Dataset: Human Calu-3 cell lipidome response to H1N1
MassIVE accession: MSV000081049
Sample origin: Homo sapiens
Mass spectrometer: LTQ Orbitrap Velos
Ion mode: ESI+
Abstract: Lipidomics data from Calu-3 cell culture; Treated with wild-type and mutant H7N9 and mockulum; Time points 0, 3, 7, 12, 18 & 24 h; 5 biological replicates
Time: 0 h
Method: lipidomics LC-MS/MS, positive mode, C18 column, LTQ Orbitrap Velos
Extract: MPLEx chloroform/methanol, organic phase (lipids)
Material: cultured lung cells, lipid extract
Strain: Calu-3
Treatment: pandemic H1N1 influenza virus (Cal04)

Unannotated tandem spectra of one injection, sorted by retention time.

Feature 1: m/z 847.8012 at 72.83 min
537.6476 14
538.2745 7
553.3984 5
563.6691 61
565.7284 29
577.6436 8
579.5621 14
591.6310 100
605.6515 7
619.7749 8
663.6021 5
732.5079 4
812.0012 4
819.0618 4
830.3568 4

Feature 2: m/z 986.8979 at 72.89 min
95.0844 18
97.1000 11
109.0998 15
111.1154 6
121.0995 12
123.1152 8
135.1149 11
137.1305 3
149.1303 6
151.1459 3
247.2384 7
265.2488 20
339.2842 5
349.3416 10
577.5106 10
603.5258 53
605.5413 4
631.5562 10
659.5872 14
687.6184 100
713.6345 9

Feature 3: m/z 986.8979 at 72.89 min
577.6716 10
603.5924 50
605.6174 5
631.6081 11
659.6863 16
685.6993 4
687.6985 100
713.6882 9
969.9545 30

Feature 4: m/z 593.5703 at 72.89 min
93.0687 8
95.0843 58
96.0876 12
97.0999 100
98.1033 29
107.0833 7
109.0998 35
110.1032 8
111.1154 46
112.1188 15
113.1317 7
121.0994 15
123.1150 17
125.1315 10
135.1149 24
136.1181 9
149.1301 9
159.9520 6
165.1600 7
189.7847 6
192.8245 6
248.2431 7
265.2474 11
279.9328 6
310.3069 25
324.2909 12
346.1723 5
352.7468 6
390.2538 6
398.9816 7
432.9464 13
456.2119 6
458.3445 5
517.8464 6
590.2543 7
593.5714 49

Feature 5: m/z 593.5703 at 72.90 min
124.0910 11
127.0270 11
128.1519 14
135.1434 16
137.0742 13
141.1335 20
155.1945 38
156.1422 10
165.1815 13
169.2030 52
170.1777 19
183.1195 25
193.1875 17
195.1371 13
197.1558 16
205.0759 30
247.2380 12
252.2271 10
254.3114 39
264.2700 22
265.2724 22
266.1892 21
267.3196 18
279.9990 11
281.2915 54
289.2558 20
308.3326 55
309.2645 100
310.3374 91
318.3877 13
323.2959 30
324.3759 20
325.3707 11
335.3674 36
336.3415 24
357.4325 13

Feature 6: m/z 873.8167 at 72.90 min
95.0843 16
97.1000 31
107.0839 4
109.0999 9
111.1152 14
121.0995 6
123.1151 6
125.0948 3
125.1308 3
135.1151 8
149.1301 5
163.1458 3
177.1614 3
184.0705 100
185.0739 11
247.2379 3
257.2440 13
265.2477 4

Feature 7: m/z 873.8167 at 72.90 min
321.3108 4
349.3625 5
537.5541 6
549.6113 3
563.6158 55
577.5811 7
589.5400 17
591.6176 87
603.5898 13
605.6993 17
617.6335 100
619.6575 14
631.5812 16
645.7446 9

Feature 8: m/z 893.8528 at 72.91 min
552.6475 3
563.6270 8
564.6208 7
565.7609 18
566.6831 14
577.3737 6
578.7019 8
580.1178 7
580.7544 7
585.3504 3
591.7653 9
592.6333 29
593.6043 23
594.6793 27
605.5885 3
606.5983 5
611.6578 5
619.0022 5
619.8039 8
620.7774 9
622.6580 4
739.5231 4
780.8875 5
781.8743 3
808.1271 5
832.8240 4
833.8494 4
834.7883 13
835.7891 6
837.6846 3
848.7939 4
857.8247 4
858.9012 5
875.5439 35
876.7509 69
893.8412 100

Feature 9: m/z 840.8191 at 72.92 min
299.2460 7
461.7583 7
474.5609 4
489.3859 13
515.3075 5
517.3578 7
544.5956 13
558.5978 6
594.5110 5
617.6094 6
647.4708 7
655.7086 5
668.6711 7
687.4950 7
705.8264 12
716.7936 3
728.9354 19
742.7349 9
755.1106 15
763.5374 6
769.8562 7
779.2474 8
781.0402 24
781.7253 7
782.5685 7
793.6973 8
798.9092 23
799.8075 7
803.4152 13
806.0544 5
810.0209 4
817.2877 3
819.7981 6
822.8639 100
823.8595 38
824.8392 13

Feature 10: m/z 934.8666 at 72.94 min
523.5291 7
549.5953 9
551.5752 46
577.5751 25
579.6375 27
605.7322 38
607.6967 28
633.6716 58
635.6347 53
661.7485 100
663.7946 4
689.8081 7
918.0209 18
934.8691 13

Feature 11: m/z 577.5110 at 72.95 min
93.0687 10
95.0844 81
97.1000 36
99.0792 3
107.0842 10
109.0998 60
111.0793 3
111.1154 17
121.0995 33
123.1153 26
125.1304 3
135.1150 31
137.1307 10
139.1096 3
149.1304 16
151.1461 7
153.1254 2
163.1460 6
165.1616 7
221.2227 4
239.2337 14
247.2388 11
265.2490 24
577.5104 100

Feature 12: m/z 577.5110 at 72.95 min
123.1307 7
135.1381 5
137.1316 5
149.0893 8
151.0201 4
165.1778 8
239.1898 52
247.1777 24
265.1787 100
266.2408 3
313.3102 11
321.2876 19
322.3140 3
503.5117 12
521.5801 5
559.2461 14
560.5060 4
